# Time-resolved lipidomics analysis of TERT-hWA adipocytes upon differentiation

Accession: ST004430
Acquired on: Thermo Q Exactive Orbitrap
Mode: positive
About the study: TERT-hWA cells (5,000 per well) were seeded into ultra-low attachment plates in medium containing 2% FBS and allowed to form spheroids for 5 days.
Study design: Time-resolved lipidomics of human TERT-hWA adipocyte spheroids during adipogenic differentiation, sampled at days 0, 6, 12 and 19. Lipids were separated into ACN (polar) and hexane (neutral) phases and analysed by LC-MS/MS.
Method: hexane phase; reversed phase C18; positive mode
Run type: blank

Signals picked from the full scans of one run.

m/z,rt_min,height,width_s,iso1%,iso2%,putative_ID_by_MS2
801.522,14.24,5.3e5,13,50,20,
808.624,14.24,5.1e5,13,61,-,
785.548,14.29,5.2e5,13,56,22,
317.115,14.29,2.0e5,366,-,-,
868.588,14.42,4.2e5,13,64,-,
873.544,14.42,2.7e5,13,57,-,
778.578,14.56,3.3e6,13,59,-,
806.609,14.56,1.6e6,13,59,-,
783.533,14.56,1.3e6,16,59,-,
799.507,14.56,8.3e5,16,54,-,
761.551,14.56,2.2e5,13,56,28,
772.274,14.78,2.2e6,13,76,58,
708.614,14.78,2.1e5,40,52,-,
593.599,14.87,1.6e6,21,41,9,C38H77N2O2+
615.580,14.87,9.0e5,19,44,10,
638.657,14.87,4.8e5,21,48,10,
682.599,15.05,2.3e6,27,44,10,TG 38:1; C41H76O6 [M+NH4]+
687.554,15.05,1.8e6,27,45,11,C41H76O6 [M+Na]+
703.528,15.05,6.5e5,27,45,14,
710.630,15.05,4.7e5,27,46,13,
906.260,15.18,1.4e6,16,89,74,
656.583,15.45,3.8e5,13,42,-,C39H74O6 [M+NH4]+
661.539,15.45,3.1e5,13,42,-,
798.625,15.67,4.4e5,16,52,18,
803.580,15.67,3.0e5,13,55,-,
751.624,15.71,2.3e6,13,54,15,
773.606,15.71,1.2e6,13,54,14,
796.682,15.71,8.6e5,13,53,17,
733.614,15.71,3.5e5,13,54,-,
846.293,15.80,5.2e5,13,79,64,
799.507,15.80,3.0e5,13,52,-,
869.721,15.80,2.5e5,24,54,-,
783.533,15.80,2.0e5,13,54,-,
778.577,15.84,2.4e5,16,59,-,
843.706,15.89,3.4e5,16,53,-,
838.751,15.89,2.1e5,13,59,-,
767.617,15.98,3.4e5,22,45,-,
762.661,15.98,3.2e5,27,-,-,TG 44:3; C47H84O6 [M+NH4]+
980.279,16.07,1.1e6,14,95,83,
710.630,16.16,1.0e6,22,48,13,TG 40:1; C43H80O6 [M+NH4]+
715.585,16.16,9.0e5,22,43,11,C43H80O6 [M+Na]+
731.559,16.16,3.0e5,22,42,-,
669.544,16.20,3.8e5,19,48,-,
664.588,16.20,2.2e5,19,51,-,
529.462,16.25,5.8e5,19,38,-,
736.646,16.34,7.5e5,16,49,-,
741.601,16.34,6.2e5,16,54,12,
757.575,16.34,2.0e5,14,49,-,
737.574,16.79,2.0e5,14,48,-,
836.656,16.88,3.1e5,13,65,-,
1054.298,16.92,1.1e6,13,94,96,
926.667,16.97,7.7e6,13,70,25,
931.622,16.97,4.9e6,16,69,24,
947.595,16.97,3.0e6,16,69,29,
954.698,16.97,2.8e6,16,72,27,
940.682,16.97,2.6e5,16,69,25,
790.693,17.06,3.2e6,13,51,16,TG 46:3; C49H88O6 [M+NH4]+
795.648,17.06,2.4e6,16,51,15,C49H88O6 [M+Na]+
811.622,17.10,7.3e5,16,53,20,
818.724,17.10,3.3e5,16,54,21,
764.677,17.23,1.5e6,29,51,16,
769.632,17.23,1.3e6,27,51,14,
785.606,17.23,4.0e5,27,50,19,
738.662,17.28,6.0e5,16,47,14,TG 42:1; C45H84O6 [M+NH4]+
743.617,17.28,4.8e5,19,50,15,
816.708,17.37,2.3e5,32,69,-,
821.664,17.37,2.1e5,29,59,-,
982.730,17.41,2.0e5,16,81,36,
1128.318,17.72,7.7e5,13,112,107,
255.059,17.85,2.8e5,364,-,-,
873.695,17.94,2.5e5,19,-,-,
823.679,18.08,9.3e6,16,55,16,
839.652,18.08,2.8e6,16,56,20,
818.724,18.12,1.5e7,16,57,19,
846.754,18.12,1.6e6,16,61,20,
982.728,18.21,4.8e5,19,75,32,
821.740,18.25,1.0e6,24,27,-,
792.708,18.30,1.5e7,19,54,16,
797.663,18.30,8.9e6,19,55,15,
813.637,18.30,2.4e6,19,54,20,
844.739,18.30,1.1e6,30,56,-,TG 50:4; C53H94O6 [M+NH4]+
766.692,18.34,2.5e6,16,53,15,TG 44:1; C47H88O6 [M+NH4]+
771.648,18.34,1.5e6,19,52,15,C47H88O6 [M+Na]+
787.622,18.34,4.5e5,19,50,16,
868.740,18.34,4.1e5,13,56,-,
873.694,18.34,2.8e5,13,53,-,
849.695,18.39,7.3e5,35,54,-,
865.669,18.39,2.2e5,38,68,26,
837.695,18.61,2.4e5,16,54,-,
832.740,18.66,2.8e5,16,60,-,
915.685,18.66,2.6e5,13,61,-,
894.755,18.70,5.4e5,16,61,-,
899.711,18.70,5.0e5,16,65,-,
982.730,18.70,3.0e5,16,77,-,
806.724,18.79,3.9e5,16,61,16,TG 47:2; C50H92O6 [M+NH4]+
811.679,18.79,3.0e5,16,61,-,
1072.740,18.88,1.2e6,16,79,31,
1077.695,18.88,5.3e5,16,73,33,
1093.670,18.88,3.1e5,16,94,38,
1100.771,18.88,3.1e5,16,69,26,
731.598,18.92,2.8e5,13,59,-,
896.769,19.06,8.6e5,16,64,-,
901.726,19.06,6.3e5,16,65,-,
917.700,19.06,2.3e5,16,65,85,
851.710,19.10,9.0e6,13,58,18,C53H96O6 [M+Na]+
867.684,19.10,2.5e6,13,58,23,
870.754,19.10,1.1e6,19,65,-,
875.710,19.10,7.0e5,16,62,-,
891.684,19.10,2.3e5,16,69,-,
846.754,19.15,1.6e7,16,59,-,TG 50:3; C53H96O6 [M+NH4]+
874.785,19.15,1.5e6,19,60,-,
1130.817,19.15,6.8e5,16,79,30,
930.849,19.15,2.2e5,16,63,-,
848.767,19.28,6.8e6,19,56,17,
834.754,19.28,9.2e5,16,61,-,TG 49:2; C52H96O6 [M+NH4]+
820.675,19.28,3.0e5,16,75,-,
547.472,19.28,2.2e5,14,-,-,
883.654,19.28,2.2e5,16,50,42,
820.739,19.33,7.8e7,16,57,17,TG 48:2; C51H94O6 [M+NH4]+
825.694,19.33,2.2e7,16,56,16,
841.667,19.33,4.9e6,19,55,21,
872.769,19.33,1.4e6,27,57,-,
904.832,19.33,9.4e5,16,69,21,
890.817,19.33,5.6e5,16,65,-,
893.680,19.33,5.4e5,16,68,23,
876.797,19.33,5.3e5,24,56,-,
862.786,19.33,4.3e5,16,65,-,
549.487,19.33,3.2e5,16,33,-,
354.285,19.37,3.7e5,935,-,-,
692.835,19.37,2.1e5,996,-,-,
794.724,19.42,1.5e7,16,55,15,
878.816,19.42,2.5e5,19,50,-,
799.679,19.46,5.5e6,19,55,15,
815.653,19.46,1.3e6,19,53,19,
634.877,19.46,2.8e5,921,-,-,
768.708,19.55,8.9e5,16,50,16,
773.664,19.60,4.8e5,16,54,15,
877.726,19.65,4.9e5,57,60,-,
860.771,19.65,3.2e5,19,66,-,C54H102NO6+
430.914,19.73,1.0e6,998,-,-,
566.889,19.73,4.4e5,1033,-,-,
556.861,19.73,3.6e5,961,-,-,
834.756,19.83,9.3e5,16,52,17,TG 49:2; C52H96O6 [M+NH4]+
839.711,19.83,7.0e5,16,57,15,
898.787,19.83,4.4e5,19,60,-,
903.742,19.83,3.7e5,19,65,-,
855.685,19.83,2.0e5,19,57,-,
569.434,19.87,5.3e5,43,38,9,
429.241,19.87,3.8e5,48,-,-,
553.460,19.87,3.0e5,43,33,-,
498.902,19.91,6.7e5,953,-,-,
255.059,19.96,3.0e5,48,-,-,
813.695,19.96,2.6e5,19,60,-,
808.740,20.00,3.3e5,19,59,-,
924.802,20.09,3.2e5,19,70,-,
929.757,20.09,2.3e5,19,65,26,
874.786,20.14,6.9e6,21,62,-,
879.741,20.14,4.6e6,16,62,20,
895.716,20.14,1.3e6,16,62,23,
902.816,20.14,5.4e5,27,64,-,
905.757,20.27,2.5e5,43,54,-,
853.725,20.31,1.9e7,19,59,18,C53H98O6 [M+Na]+
876.799,20.31,4.4e6,19,59,19,
869.699,20.31,4.2e6,19,58,24,
862.785,20.31,8.0e5,19,55,-,TG 51:2; C54H100O6 [M+NH4]+
900.801,20.31,7.1e5,21,66,-,
921.712,20.31,4.9e5,16,49,20,
904.831,20.31,4.0e5,19,80,-,
890.818,20.31,3.7e5,16,44,-,
848.856,20.31,3.4e5,16,54,-,
848.770,20.36,6.3e7,16,59,18,TG 50:2; C53H98O6 [M+NH4]+
932.864,20.36,8.2e5,16,64,21,
918.848,20.36,4.6e5,16,64,-,
829.799,20.45,3.2e6,16,55,17,
834.754,20.45,1.1e6,16,58,-,
857.829,20.45,2.3e5,16,52,-,
828.792,20.45,2.0e5,14,-,-,
822.755,20.54,3.4e7,16,57,17,TG 48:1; C51H96O6 [M+NH4]+
827.710,20.54,1.2e7,19,55,17,C51H96O6 [M+Na]+
843.684,20.54,2.6e6,16,54,20,
906.850,20.54,4.9e5,16,64,21,
852.787,20.54,4.8e5,27,23,-,
892.832,20.54,2.7e5,16,54,-,
895.707,20.54,2.7e5,11,-,-,
549.488,20.54,2.4e5,27,42,-,
730.584,20.58,2.5e5,16,48,-,
624.848,20.67,2.8e5,950,-,-,
796.740,20.72,2.8e6,16,54,15,TG 46:0; C49H94O6 [M+NH4]+
801.695,20.72,1.5e6,19,52,17,C49H94O6 [M+Na]+
817.670,20.72,3.7e5,16,50,-,
362.927,20.85,1.2e6,964,-,-,
867.742,20.85,3.2e5,19,60,-,
488.873,20.90,4.8e5,1123,-,-,
841.726,21.03,2.3e5,19,54,-,
902.818,21.21,9.2e6,16,65,24,TG 54:3; C57H104O6 [M+NH4]+
907.773,21.21,5.1e6,16,63,21,C57H104NaO6+
923.747,21.21,1.5e6,16,60,22,
930.849,21.21,5.7e5,16,62,24,
876.802,21.35,1.1e7,16,62,21,TG 52:2; C55H102O6 [M+NH4]+
881.757,21.35,6.1e6,19,63,20,C55H102O6 [M+Na]+
897.731,21.35,1.5e6,19,67,26,
850.787,21.57,1.0e7,16,57,18,
855.742,21.57,5.9e6,16,57,18,
871.716,21.57,1.4e6,19,59,22,
824.771,21.83,2.6e6,16,56,16,
829.727,21.83,1.8e6,16,58,16,
845.701,21.83,4.7e5,16,54,20,
570.437,22.10,2.4e5,374,24,-,
369.352,22.32,9.2e5,16,27,-,
904.834,22.32,5.8e5,21,60,24,TG 54:2; C57H106O6 [M+NH4]+
909.789,22.32,3.5e5,24,64,24,C57H106NaO6+
878.818,22.59,5.3e5,19,62,23,TG 52:1; C55H104O6 [M+NH4]+
883.774,22.59,3.7e5,21,75,21,C55H104O6 [M+Na]+
478.844,22.77,2.1e5,990,-,-,
852.802,22.86,2.8e5,19,62,-,
857.758,22.86,2.0e5,19,67,-,
569.434,23.62,6.0e5,382,-,-,
313.193,27.03,5.9e5,879,-,-,
384.773,27.03,5.4e5,879,-,-,
330.009,27.03,2.2e5,796,-,-,
526.362,27.12,7.3e5,329,-,-,
548.505,27.16,4.0e6,560,39,9,C35H66NO3+
351.243,27.16,7.3e5,305,-,-,
391.285,27.21,6.3e6,817,-,-,
329.005,27.21,2.0e6,884,-,-,
280.163,27.21,1.1e6,823,-,-,
271.146,27.21,5.1e5,796,-,-,
438.379,27.21,5.1e5,1208,-,-,C23H52NO6+
545.340,27.21,4.0e5,755,-,-,
283.263,27.21,3.8e5,1259,-,-,C18H35O2+
314.147,27.30,4.9e5,823,-,-,
492.405,27.34,4.0e5,769,35,-,C30H54NO4+
331.203,27.34,3.0e5,672,-,-,
297.242,27.34,2.6e5,943,-,-,
380.337,27.34,2.4e5,1240,-,-,
475.415,27.34,2.0e5,445,37,-,
267.196,27.39,3.0e5,1037,-,-,
385.274,27.39,2.8e5,788,-,-,
512.416,27.39,2.4e5,1216,-,-,
262.913,27.43,2.3e5,331,-,-,
526.864,27.47,4.8e5,294,-,-,
369.125,27.52,5.1e5,823,-,-,
392.288,27.56,1.7e6,817,-,-,
351.578,27.56,4.9e5,225,-,-,
327.008,27.61,2.1e6,897,-,-,
327.078,27.61,9.1e5,823,-,-,
371.316,27.61,6.3e5,823,-,-,C22H43O4+
419.316,27.61,5.8e5,737,30,-,C26H43O4+
394.353,27.61,4.8e5,1189,-,-,C21H48NO5+
361.222,27.61,2.7e5,874,-,-,
399.230,27.61,2.5e5,897,-,-,
279.159,27.65,6.1e6,879,-,-,C16H23O4+
313.144,27.65,2.2e6,879,-,-,C19H20O4 [M+H]+
286.958,27.65,1.0e6,551,-,-,
304.248,27.65,8.2e5,613,-,-,
308.280,27.65,2.3e5,1313,-,-,
288.955,27.69,3.5e5,519,-,-,
478.390,27.69,2.6e5,774,32,-,
331.002,27.83,6.2e5,889,-,-,
251.047,27.91,3.0e5,876,-,-,
259.191,27.96,5.2e5,946,-,-,C14H27O4+
378.249,27.96,2.5e5,820,-,-,
284.961,28.00,1.1e6,477,-,-,C6H12Cl3O4P [M+H]+
273.185,28.05,2.4e5,836,-,-,
447.347,28.13,2.9e5,726,-,-,
526.432,28.22,3.3e5,1173,-,-,C27H60NO8+
275.258,28.31,2.0e5,999,-,-,
482.406,28.35,4.2e5,1316,-,-,C25H56NO7+
251.186,28.44,8.0e5,1313,-,-,C12H27O5+
255.159,28.66,2.0e5,581,-,-,
277.129,28.71,4.4e5,940,-,-,C12H20O7 [M+H]+
287.222,30.34,4.8e5,611,-,-,
267.172,30.60,3.1e5,1211,-,-,
328.012,30.65,2.2e5,825,-,-,
570.458,31.00,2.4e5,1143,-,-,
330.219,31.13,2.7e5,1316,-,-,
441.298,31.84,3.2e5,680,-,-,
309.204,31.89,2.7e5,718,-,-,
554.463,31.93,3.3e5,429,22,-,
553.460,32.06,8.7e5,429,-,-,
414.270,32.15,8.0e5,721,-,-,
342.869,32.15,2.2e5,1611,-,-,
383.204,32.24,4.7e5,796,21,-,C18H32NaO7+
413.267,32.28,3.0e6,723,-,-,
301.141,32.28,2.1e6,726,18,-,
410.857,32.28,2.9e5,312,-,-,
685.436,32.28,2.0e5,723,50,-,
335.126,32.37,8.4e5,723,-,-,
393.298,32.37,2.9e5,273,29,-,
272.942,32.55,3.5e5,455,-,-,
284.910,32.55,2.9e5,252,-,-,
262.051,32.55,2.1e5,357,-,-,
420.885,32.59,1.1e6,149,7,30,
352.898,32.59,9.3e5,207,-,-,
488.873,32.59,9.2e5,98,-,-,
312.363,32.59,6.7e5,1310,-,-,
556.860,32.59,6.7e5,53,-,-,
624.848,32.59,5.9e5,16,-,-,
326.378,32.59,5.4e5,1321,25,-,
340.929,32.59,5.4e5,289,14,-,
692.835,32.59,5.3e5,13,-,-,
408.917,32.59,4.6e5,141,16,-,
760.823,32.59,4.2e5,13,-,-,
255.059,32.59,4.2e5,723,-,-,
299.110,32.59,3.9e5,262,-,-,
447.904,32.59,3.7e5,130,-,-,
476.904,32.59,3.7e5,106,18,-,
379.917,32.59,3.6e5,167,-,-,
515.892,32.59,3.3e5,45,-,-,
828.810,32.59,3.2e5,13,-,-,
354.895,32.59,3.0e5,172,-,-,
544.892,32.59,2.9e5,35,21,-,
583.880,32.59,2.9e5,24,-,-,
490.870,32.59,2.8e5,103,-,-,
896.797,32.59,2.5e5,13,-,-,
697.850,32.59,2.4e5,13,-,-,
311.929,32.59,2.4e5,233,-,-,
365.106,32.59,2.3e5,13,-,-,
612.879,32.59,2.2e5,19,-,-,
558.857,32.59,2.2e5,37,-,-,
964.785,32.59,2.0e5,13,-,-,
362.926,32.64,1.8e7,11,5,2,
430.914,32.64,1.7e7,11,7,3,
498.902,32.64,1.2e7,11,8,3,
566.889,32.64,9.0e6,11,9,3,
294.939,32.64,8.3e6,11,5,-,
634.877,32.64,7.4e6,11,11,4,
702.864,32.64,6.2e6,11,11,3,
770.851,32.64,5.2e6,11,13,4,
838.839,32.64,3.7e6,11,16,4,
906.826,32.64,2.9e6,11,12,5,
974.814,32.64,2.1e6,11,16,-,
1042.802,32.64,1.4e6,8,17,-,
736.858,32.64,1.4e6,11,11,-,
804.845,32.64,1.3e6,8,12,-,
668.870,32.64,1.3e6,8,-,-,
1110.789,32.64,1.0e6,8,16,-,
872.833,32.64,1.0e6,8,-,-,
273.167,32.64,9.6e5,40,13,-,
940.820,32.64,8.9e5,8,-,-,
1178.777,32.64,6.1e5,8,22,-,
1008.808,32.64,5.6e5,8,-,-,
1076.796,32.64,4.6e5,8,-,-,
600.883,32.64,4.2e5,8,-,-,
805.347,32.64,3.9e5,8,-,-,
839.341,32.64,3.6e5,8,158,-,
703.366,32.64,3.4e5,8,-,-,
259.152,32.64,3.3e5,29,-,-,
771.353,32.64,3.3e5,8,-,-,
737.360,32.64,3.1e5,8,52,-,
765.837,32.64,3.0e5,11,-,-,
1144.783,32.64,3.0e5,8,-,-,
873.334,32.64,2.9e5,8,-,-,
669.372,32.64,2.8e5,8,-,-,
907.328,32.64,2.8e5,8,129,-,
731.844,32.64,2.7e5,11,-,-,
284.331,32.64,2.7e5,16,-,-,
799.831,32.64,2.6e5,11,-,-,
270.978,32.64,2.5e5,13,-,-,
941.322,32.64,2.4e5,8,-,-,
833.825,32.64,2.4e5,11,-,-,
257.136,32.64,2.4e5,19,-,-,
351.100,32.64,2.3e5,24,24,-,
867.818,32.64,2.2e5,8,-,-,
975.316,32.64,2.1e5,11,152,-,
663.856,32.64,2.0e5,11,-,-,
378.901,32.68,8.3e5,11,-,-,
446.888,32.68,7.6e5,11,-,-,
514.876,32.68,6.6e5,11,-,-,
310.913,32.68,5.0e5,11,-,-,
300.896,32.68,4.5e5,8,-,-,
368.883,32.68,4.4e5,8,-,-,
582.863,32.68,4.4e5,11,-,-,
436.871,32.68,3.9e5,8,-,-,
324.217,32.68,3.4e5,16,21,-,
650.851,32.68,3.0e5,14,-,-,
786.826,32.68,2.8e5,11,-,-,
504.859,32.68,2.7e5,24,-,-,
572.847,32.68,2.7e5,22,-,-,
744.845,32.68,2.6e5,11,55,-,
718.838,32.68,2.4e5,14,-,-,
812.833,32.68,2.2e5,14,-,-,
846.826,32.68,2.1e5,11,-,-,
676.858,32.68,2.1e5,8,-,-,
854.813,32.68,2.1e5,11,-,-,
271.033,32.73,2.3e5,30,-,-,
